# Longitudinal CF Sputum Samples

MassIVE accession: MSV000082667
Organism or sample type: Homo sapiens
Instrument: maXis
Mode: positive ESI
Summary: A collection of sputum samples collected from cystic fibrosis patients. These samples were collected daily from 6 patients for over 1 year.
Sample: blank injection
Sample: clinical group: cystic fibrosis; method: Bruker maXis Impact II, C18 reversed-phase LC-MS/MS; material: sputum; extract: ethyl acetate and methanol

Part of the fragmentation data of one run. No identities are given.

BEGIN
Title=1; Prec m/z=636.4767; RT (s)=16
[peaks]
89.063(92)
117.068(97)
117.090(913)
157.122(92)
175.131(351)
233.172(153)
270.710(174)
279.718(148)
357.766(131)
627.963(351)
628.472(368)
629.466(107)
634.448(131)
636.477(1000)
END

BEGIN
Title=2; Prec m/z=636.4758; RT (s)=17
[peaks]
99.080(155)
101.092(215)
115.073(167)
117.089(778)
175.131(831)
233.170(322)
262.199(155)
262.704(150)
291.225(174)
407.292(124)
627.964(370)
628.470(589)
628.966(262)
636.473(1000)
END

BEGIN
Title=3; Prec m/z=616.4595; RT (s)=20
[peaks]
111.116(82)
113.125(88)
133.085(284)
153.126(82)
177.110(129)
245.191(104)
281.293(155)
323.289(88)
552.384(82)
555.407(88)
599.447(180)
614.317(88)
614.522(85)
616.463(1000)
END

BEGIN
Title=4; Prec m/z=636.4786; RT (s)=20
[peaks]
115.072(440)
117.066(192)
117.091(808)
175.130(206)
233.173(217)
270.712(213)
298.722(203)
299.727(261)
626.955(155)
627.974(429)
628.469(206)
633.499(217)
634.463(402)
636.472(1000)
END

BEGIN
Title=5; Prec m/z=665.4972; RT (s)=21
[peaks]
99.079(187)
108.085(233)
117.091(471)
157.120(119)
175.132(618)
233.172(296)
270.706(142)
271.210(289)
299.735(152)
551.323(139)
656.989(339)
657.498(198)
663.456(134)
665.501(1000)
END

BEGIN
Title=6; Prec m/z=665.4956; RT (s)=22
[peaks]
108.085(111)
115.073(159)
117.090(547)
175.134(530)
233.175(222)
270.707(231)
299.732(160)
358.270(135)
444.834(159)
495.264(107)
656.991(412)
657.484(508)
657.985(204)
665.496(1000)
END

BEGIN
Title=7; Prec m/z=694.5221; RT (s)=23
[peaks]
101.102(166)
108.086(380)
116.080(135)
117.086(253)
175.132(349)
233.172(332)
235.184(148)
270.713(214)
291.214(358)
522.231(157)
677.528(210)
686.001(323)
686.507(454)
694.526(1000)
END

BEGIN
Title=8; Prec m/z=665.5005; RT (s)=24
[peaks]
115.075(354)
117.089(513)
118.093(145)
175.131(699)
204.155(162)
233.170(153)
242.189(150)
251.184(171)
270.706(437)
328.748(153)
656.990(776)
657.487(454)
657.984(192)
665.492(1000)
END

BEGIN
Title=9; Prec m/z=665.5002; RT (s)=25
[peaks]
115.073(204)
117.091(682)
173.116(186)
175.134(443)
233.173(379)
270.710(394)
271.209(191)
299.728(277)
357.771(181)
415.808(206)
656.986(646)
657.483(305)
657.991(544)
665.500(1000)
END

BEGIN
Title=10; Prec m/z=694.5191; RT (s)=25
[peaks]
117.091(293)
175.133(340)
233.174(259)
270.711(92)
291.214(104)
299.730(87)
329.253(67)
357.776(92)
367.276(62)
686.005(335)
686.509(324)
687.021(181)
687.503(65)
694.522(1000)
END

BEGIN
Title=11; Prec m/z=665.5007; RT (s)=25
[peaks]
101.095(183)
108.086(208)
115.075(488)
117.088(1000)
137.116(165)
175.133(577)
233.175(276)
270.709(341)
299.728(168)
415.805(183)
440.320(219)
656.987(709)
657.483(290)
665.498(986)
END

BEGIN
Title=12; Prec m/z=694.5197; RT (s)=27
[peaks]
99.077(61)
115.072(63)
117.089(236)
118.090(53)
175.132(336)
233.176(188)
262.203(58)
270.710(81)
328.753(142)
541.409(62)
686.014(282)
686.505(308)
687.008(156)
694.520(1000)
END

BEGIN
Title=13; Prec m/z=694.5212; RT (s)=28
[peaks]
99.078(88)
101.095(127)
115.076(90)
117.089(459)
175.132(527)
233.176(243)
242.189(74)
270.707(94)
291.217(116)
357.780(78)
686.006(376)
686.503(293)
687.016(116)
694.519(1000)
END

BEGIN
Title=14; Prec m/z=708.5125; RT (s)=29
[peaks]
145.099(154)
175.134(211)
439.203(344)
440.212(189)
495.271(921)
551.322(335)
552.329(220)
607.383(797)
608.408(211)
643.137(163)
663.459(1000)
664.470(269)
665.464(159)
708.510(934)
END

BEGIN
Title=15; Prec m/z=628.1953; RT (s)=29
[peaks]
223.062(667)
225.047(193)
233.143(126)
285.016(146)
297.084(193)
299.059(415)
355.069(482)
356.065(167)
359.033(124)
371.104(1000)
372.100(309)
373.095(213)
445.124(238)
447.120(201)
END

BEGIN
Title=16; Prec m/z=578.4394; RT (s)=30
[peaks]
99.080(181)
117.092(1000)
175.133(503)
233.177(435)
270.713(489)
282.279(875)
299.306(278)
310.309(227)
561.406(241)
561.915(176)
569.921(508)
570.426(478)
570.926(260)
578.438(454)
END

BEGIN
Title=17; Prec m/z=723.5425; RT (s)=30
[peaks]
87.043(176)
117.086(195)
133.084(256)
175.128(179)
184.070(141)
283.301(115)
337.272(131)
421.280(125)
605.546(227)
703.635(120)
715.021(160)
720.803(163)
720.880(187)
723.541(1000)
END

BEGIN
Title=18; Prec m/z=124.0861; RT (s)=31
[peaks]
83.060(26)
124.086(1000)
END

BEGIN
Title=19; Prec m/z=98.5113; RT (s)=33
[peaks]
86.008(81)
87.004(851)
88.023(96)
89.965(28)
90.946(41)
91.955(30)
96.009(1000)
96.122(27)
END

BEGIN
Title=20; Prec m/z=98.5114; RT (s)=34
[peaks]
77.992(39)
87.003(753)
88.006(104)
88.023(75)
90.942(68)
95.012(45)
96.009(1000)
96.049(33)
END

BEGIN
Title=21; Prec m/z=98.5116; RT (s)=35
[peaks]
79.017(231)
86.006(213)
87.004(1000)
87.034(46)
88.005(74)
88.022(111)
88.071(74)
90.946(88)
93.026(48)
95.009(111)
96.008(901)
96.927(39)
END

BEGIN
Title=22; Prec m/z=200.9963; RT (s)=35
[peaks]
115.978(187)
131.974(160)
133.992(120)
134.988(35)
144.000(77)
149.981(47)
159.970(337)
160.970(36)
162.010(61)
173.988(35)
177.980(1000)
180.022(101)
183.069(52)
195.988(132)
END

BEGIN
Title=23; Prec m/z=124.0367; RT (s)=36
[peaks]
80.049(138)
90.948(128)
98.987(117)
99.006(163)
101.025(133)
102.021(148)
107.082(77)
110.059(122)
116.024(122)
116.031(163)
124.036(1000)
END

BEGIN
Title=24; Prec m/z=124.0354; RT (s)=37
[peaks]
81.935(85)
84.055(98)
99.009(94)
99.948(114)
100.026(81)
108.961(98)
109.036(72)
110.029(104)
111.027(75)
113.959(244)
114.927(62)
114.967(107)
121.024(62)
124.037(1000)
END

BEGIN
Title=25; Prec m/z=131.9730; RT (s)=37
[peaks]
86.094(174)
88.021(95)
89.068(59)
89.961(66)
90.945(82)
99.010(121)
107.013(85)
109.026(105)
113.963(187)
116.969(66)
121.018(92)
122.019(154)
125.984(72)
131.975(1000)
END

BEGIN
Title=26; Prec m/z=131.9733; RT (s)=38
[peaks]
90.945(93)
91.003(124)
97.027(128)
104.008(221)
108.911(89)
109.016(80)
113.968(181)
116.863(111)
118.034(111)
120.026(115)
122.017(137)
122.030(221)
129.969(84)
131.972(1000)
END

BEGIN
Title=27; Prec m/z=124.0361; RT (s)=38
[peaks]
89.039(206)
113.039(212)
115.950(127)
116.970(139)
117.955(182)
124.037(1000)
END

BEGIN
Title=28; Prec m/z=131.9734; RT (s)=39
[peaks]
87.003(108)
89.967(81)
108.022(78)
109.031(173)
111.019(227)
112.033(125)
113.965(153)
114.963(61)
116.971(71)
118.037(88)
120.021(119)
122.019(200)
124.955(98)
131.974(1000)
END

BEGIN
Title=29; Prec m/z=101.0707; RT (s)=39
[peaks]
79.015(113)
82.939(74)
88.023(685)
97.029(493)
98.007(113)
101.068(1000)
END

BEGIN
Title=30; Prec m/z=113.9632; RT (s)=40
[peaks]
90.940(88)
98.097(129)
100.949(92)
103.954(70)
108.954(110)
113.963(1000)
END

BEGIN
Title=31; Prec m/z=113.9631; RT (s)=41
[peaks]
89.961(159)
90.019(118)
90.947(708)
91.949(61)
94.024(126)
100.004(114)
101.000(122)
103.028(53)
108.958(98)
111.046(106)
113.964(1000)
END

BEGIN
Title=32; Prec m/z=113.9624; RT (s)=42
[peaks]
84.937(219)
90.948(591)
108.009(204)
108.956(328)
111.018(131)
112.034(197)
113.962(1000)
END

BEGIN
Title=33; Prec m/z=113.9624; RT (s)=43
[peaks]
86.060(107)
90.949(335)
101.973(127)
108.958(96)
113.964(1000)
END

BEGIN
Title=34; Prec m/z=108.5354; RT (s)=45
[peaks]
81.034(77)
86.004(121)
87.002(1000)
88.020(173)
95.009(403)
96.009(552)
97.029(661)
97.990(81)
98.015(117)
99.013(129)
105.013(238)
106.030(718)
106.094(52)
END

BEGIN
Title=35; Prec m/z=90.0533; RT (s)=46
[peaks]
87.004(321)
87.504(132)
88.023(102)
90.054(1000)
END

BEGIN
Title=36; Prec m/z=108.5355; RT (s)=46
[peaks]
86.006(435)
87.003(287)
87.119(99)
96.008(673)
97.028(1000)
98.013(269)
99.015(126)
105.013(193)
106.041(179)
107.019(135)
END

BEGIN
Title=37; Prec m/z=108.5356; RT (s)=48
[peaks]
86.006(214)
87.004(974)
95.011(115)
96.007(1000)
97.027(667)
97.998(198)
98.016(344)
98.046(141)
105.016(339)
105.033(120)
106.031(547)
END

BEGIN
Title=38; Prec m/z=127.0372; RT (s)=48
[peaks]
84.055(77)
84.958(256)
97.061(56)
99.060(63)
100.076(42)
103.014(52)
104.007(103)
105.071(44)
109.029(93)
112.033(58)
115.029(63)
124.031(63)
125.042(50)
127.038(1000)
END

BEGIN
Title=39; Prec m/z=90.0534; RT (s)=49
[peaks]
77.994(70)
78.997(105)
79.017(102)
87.002(76)
88.022(350)
90.055(1000)
END

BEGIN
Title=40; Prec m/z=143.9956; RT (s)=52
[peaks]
84.958(1000)
99.080(157)
102.972(216)
103.976(157)
115.942(164)
116.043(202)
120.983(261)
121.965(284)
122.017(343)
126.963(209)
127.039(328)
130.036(179)
131.960(187)
138.993(142)
END

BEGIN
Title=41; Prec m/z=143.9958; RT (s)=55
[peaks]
81.037(129)
84.959(1000)
85.037(107)
98.969(103)
99.041(147)
102.969(136)
110.010(92)
116.000(103)
120.979(195)
121.968(191)
122.018(305)
127.975(103)
130.039(180)
143.996(198)
END

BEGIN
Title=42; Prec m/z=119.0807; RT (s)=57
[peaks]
79.023(176)
96.006(400)
96.099(94)
96.121(106)
96.948(159)
97.028(1000)
102.057(471)
106.034(835)
108.019(165)
111.006(200)
112.987(112)
113.963(76)
116.040(112)
117.014(159)
END

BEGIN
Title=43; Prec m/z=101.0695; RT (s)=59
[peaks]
86.023(104)
88.022(319)
96.986(90)
97.026(191)
101.070(1000)
END

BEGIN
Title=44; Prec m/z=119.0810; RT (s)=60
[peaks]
76.036(616)
88.008(565)
96.012(487)
102.052(398)
106.033(782)
108.017(385)
114.958(256)
115.028(295)
116.007(500)
119.085(1000)
END

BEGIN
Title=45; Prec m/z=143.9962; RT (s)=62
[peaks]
83.057(231)
84.959(1000)
97.099(196)
97.968(245)
99.041(469)
102.970(210)
113.963(168)
116.003(343)
117.943(287)
121.966(581)
121.986(259)
122.019(566)
127.039(343)
134.036(266)
END

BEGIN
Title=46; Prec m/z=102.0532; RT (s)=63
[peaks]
75.051(62)
79.016(143)
88.023(1000)
97.028(528)
100.027(90)
102.053(233)
END

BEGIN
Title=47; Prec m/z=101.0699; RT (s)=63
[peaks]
84.065(81)
88.022(337)
97.028(637)
101.069(1000)
END

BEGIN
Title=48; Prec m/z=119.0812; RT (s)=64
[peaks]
76.036(358)
96.006(450)
97.028(858)
106.033(1000)
107.015(217)
108.016(317)
109.027(267)
119.083(717)
END

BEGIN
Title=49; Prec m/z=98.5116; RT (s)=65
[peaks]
79.016(107)
86.005(189)
87.003(888)
88.023(414)
89.005(160)
95.008(172)
96.009(1000)
96.085(160)
96.995(177)
END

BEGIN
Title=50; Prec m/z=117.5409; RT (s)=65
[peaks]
74.937(361)
75.056(778)
85.945(667)
90.064(861)
97.024(472)
102.051(583)
104.039(722)
106.035(1000)
106.996(611)
END

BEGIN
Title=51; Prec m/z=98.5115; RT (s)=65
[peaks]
87.003(644)
88.024(264)
94.091(135)
95.011(307)
96.008(1000)
END

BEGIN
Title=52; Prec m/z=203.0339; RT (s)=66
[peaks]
84.961(131)
116.978(88)
118.935(115)
141.021(108)
149.978(115)
159.104(88)
161.973(100)
162.008(1000)
175.047(85)
180.019(842)
181.008(127)
192.048(112)
193.054(85)
193.079(77)
END

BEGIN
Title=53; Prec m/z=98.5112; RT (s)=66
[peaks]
79.027(315)
87.005(790)
88.953(175)
89.963(147)
90.945(182)
96.008(1000)
END

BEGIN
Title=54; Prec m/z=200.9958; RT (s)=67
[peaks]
85.058(86)
111.042(92)
114.067(110)
115.975(156)
133.993(264)
149.982(163)
162.007(160)
174.006(92)
177.944(126)
177.979(1000)
178.982(166)
180.018(196)
188.931(104)
195.991(89)
END

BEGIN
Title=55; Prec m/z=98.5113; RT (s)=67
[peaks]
87.004(396)
88.029(306)
96.007(1000)
END

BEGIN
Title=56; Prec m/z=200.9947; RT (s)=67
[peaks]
84.959(196)
115.979(269)
131.973(208)
133.988(185)
142.085(135)
149.982(373)
159.967(169)
175.995(127)
176.964(154)
177.981(1000)
180.014(219)
185.121(150)
191.035(146)
195.987(161)
END

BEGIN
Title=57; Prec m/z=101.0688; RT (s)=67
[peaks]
83.055(86)
83.071(65)
84.001(45)
88.023(346)
97.028(534)
101.069(1000)
END

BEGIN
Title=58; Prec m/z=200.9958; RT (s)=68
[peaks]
115.978(206)
128.951(111)
131.980(139)
133.990(119)
143.999(115)
149.985(167)
159.970(421)
176.972(135)
177.012(119)
177.979(1000)
179.028(139)
180.029(187)
183.056(143)
189.946(127)
END

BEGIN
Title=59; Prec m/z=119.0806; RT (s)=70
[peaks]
97.029(489)
99.950(95)
100.011(321)
102.011(153)
102.041(95)
105.002(226)
106.032(1000)
108.015(161)
108.080(124)
113.964(161)
114.948(95)
116.045(270)
117.026(175)
END

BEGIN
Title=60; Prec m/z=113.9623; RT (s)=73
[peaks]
86.057(220)
90.953(103)
99.026(99)
100.942(78)
104.012(138)
108.958(69)
113.962(1000)
END

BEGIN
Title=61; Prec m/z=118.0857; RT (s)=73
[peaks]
75.055(131)
89.045(58)
95.008(95)
96.009(60)
102.053(40)
103.019(40)
104.035(68)
111.955(68)
114.031(38)
115.011(24)
118.086(1000)
END

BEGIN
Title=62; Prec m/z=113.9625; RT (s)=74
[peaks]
86.060(680)
90.012(250)
99.029(660)
108.030(120)
108.959(180)
113.961(1000)
END

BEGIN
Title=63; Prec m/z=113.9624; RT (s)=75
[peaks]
86.058(204)
90.947(583)
99.105(259)
111.024(296)
113.961(1000)
END

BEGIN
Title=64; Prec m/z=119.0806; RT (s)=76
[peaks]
97.026(322)
102.055(81)
106.033(1000)
111.965(148)
113.938(154)
113.962(309)
116.003(235)
116.996(134)
END

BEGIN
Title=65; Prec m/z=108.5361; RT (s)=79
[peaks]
87.004(1000)
88.092(110)
90.944(84)
93.031(70)
96.009(379)
97.028(339)
98.015(154)
99.001(79)
105.015(242)
106.032(414)
106.962(119)
END

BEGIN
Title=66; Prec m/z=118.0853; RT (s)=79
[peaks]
75.055(42)
76.038(110)
98.997(82)
99.042(90)
102.039(51)
102.055(118)
104.038(85)
105.014(76)
107.018(85)
108.966(45)
118.085(1000)
END

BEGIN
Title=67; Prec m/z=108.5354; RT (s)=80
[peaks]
77.997(138)
86.046(133)
87.003(1000)
95.015(204)
96.008(403)
97.027(214)
97.951(97)
98.017(214)
98.999(112)
99.946(128)
105.015(296)
106.031(627)
END

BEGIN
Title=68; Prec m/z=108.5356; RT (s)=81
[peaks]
87.004(1000)
87.993(81)
88.905(147)
95.012(331)
96.010(978)
99.064(132)
105.017(250)
106.030(338)
END

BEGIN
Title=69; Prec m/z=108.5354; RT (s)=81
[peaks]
77.999(231)
83.058(144)
87.003(1000)
95.008(241)
96.008(292)
98.015(273)
99.003(125)
105.012(250)
106.031(250)
END

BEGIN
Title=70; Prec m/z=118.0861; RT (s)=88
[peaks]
75.055(297)
76.037(70)
99.047(70)
106.012(94)
106.030(100)
107.870(36)
113.964(88)
118.085(1000)
END

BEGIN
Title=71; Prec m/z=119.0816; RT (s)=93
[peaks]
76.038(500)
96.007(862)
97.026(1000)
102.012(483)
105.014(879)
108.012(793)
109.014(310)
113.966(655)
END

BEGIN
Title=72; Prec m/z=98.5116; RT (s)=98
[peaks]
87.003(293)
95.920(82)
96.007(1000)
97.010(424)
END

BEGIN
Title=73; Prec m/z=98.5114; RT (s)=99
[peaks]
87.002(368)
88.022(66)
95.011(132)
95.994(132)
96.009(1000)
END

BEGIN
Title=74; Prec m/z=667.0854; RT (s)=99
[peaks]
83.019(65)
121.036(75)
240.903(67)
281.197(77)
289.950(89)
475.723(72)
475.985(67)
522.780(72)
540.020(106)
557.979(67)
560.786(72)
607.251(92)
622.034(1000)
623.032(108)
END

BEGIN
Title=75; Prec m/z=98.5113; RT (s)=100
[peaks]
87.006(1000)
88.021(386)
96.014(737)
END

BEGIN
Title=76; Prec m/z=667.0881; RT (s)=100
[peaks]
249.936(50)
253.039(44)
348.870(60)
359.032(49)
442.759(44)
447.374(45)
455.988(96)
496.664(49)
540.018(121)
542.841(49)
558.115(55)
622.031(1000)
623.027(182)
624.035(49)
END

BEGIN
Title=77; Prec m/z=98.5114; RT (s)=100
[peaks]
87.003(1000)
88.021(250)
95.995(180)
96.010(962)
END

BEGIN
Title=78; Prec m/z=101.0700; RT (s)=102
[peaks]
79.017(115)
83.059(186)
88.020(356)
90.020(115)
97.029(573)
101.070(1000)
END

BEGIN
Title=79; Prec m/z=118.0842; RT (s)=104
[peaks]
75.050(53)
78.995(88)
96.011(78)
97.030(58)
99.014(85)
113.963(208)
118.086(1000)
END

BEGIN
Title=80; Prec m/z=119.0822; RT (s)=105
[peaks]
97.028(1000)
101.998(130)
102.058(244)
106.032(389)
111.022(229)
114.020(229)
115.035(290)
END

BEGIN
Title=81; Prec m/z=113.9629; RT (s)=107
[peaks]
90.946(393)
92.025(202)
96.005(131)
99.024(274)
100.944(583)
101.943(250)
105.063(333)
107.977(428)
111.016(333)
113.963(1000)
END

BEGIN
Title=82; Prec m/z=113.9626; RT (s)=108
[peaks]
81.014(187)
86.058(247)
89.966(175)
90.931(145)
90.949(319)
96.070(78)
103.956(205)
108.958(126)
111.022(66)
113.962(1000)
END

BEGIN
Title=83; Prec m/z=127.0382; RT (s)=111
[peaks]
83.011(30)
84.058(77)
84.959(147)
85.024(47)
90.945(28)
97.991(30)
99.034(85)
99.057(98)
108.026(36)
109.024(115)
110.042(54)
113.039(40)
116.007(41)
127.037(1000)
END

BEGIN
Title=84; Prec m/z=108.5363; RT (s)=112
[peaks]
87.004(523)
95.011(583)
96.008(1000)
96.125(83)
97.026(667)
97.990(189)
98.017(182)
106.033(432)
END

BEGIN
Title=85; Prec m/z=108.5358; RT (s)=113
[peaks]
86.005(411)
87.003(1000)
96.013(630)
97.029(986)
98.013(479)
105.903(343)
106.030(603)
END

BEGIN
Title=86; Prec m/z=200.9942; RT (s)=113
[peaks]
102.968(130)
115.975(221)
131.976(122)
149.989(115)
154.956(95)
158.961(176)
159.970(172)
162.006(214)
176.971(156)
177.979(1000)
180.020(244)
189.950(126)
191.030(126)
195.986(137)
END

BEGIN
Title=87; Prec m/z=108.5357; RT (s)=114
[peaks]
87.002(1000)
88.023(183)
96.009(442)
97.027(258)
98.012(342)
104.015(225)
106.031(433)
END

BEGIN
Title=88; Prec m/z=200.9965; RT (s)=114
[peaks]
84.960(119)
115.981(383)
133.985(224)
139.969(129)
143.997(104)
159.968(338)
162.007(229)
168.000(164)
174.985(104)
176.013(139)
177.919(164)
177.979(1000)
194.990(159)
197.010(114)
END

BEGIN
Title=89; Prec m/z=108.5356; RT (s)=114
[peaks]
82.997(333)
83.062(355)
87.005(1000)
90.951(211)
95.008(289)
96.009(878)
97.027(922)
97.104(178)
97.990(267)
102.126(355)
105.025(256)
106.033(989)
107.001(244)
END

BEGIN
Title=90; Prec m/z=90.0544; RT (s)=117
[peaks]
77.997(90)
87.004(160)
88.023(1000)
90.056(354)
END

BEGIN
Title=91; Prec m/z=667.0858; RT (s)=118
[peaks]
285.952(84)
290.935(121)
392.897(95)
393.976(75)
413.944(95)
415.950(75)
416.935(84)
427.855(107)
540.005(104)
557.987(118)
620.316(84)
622.023(1000)
622.608(130)
623.031(167)
END
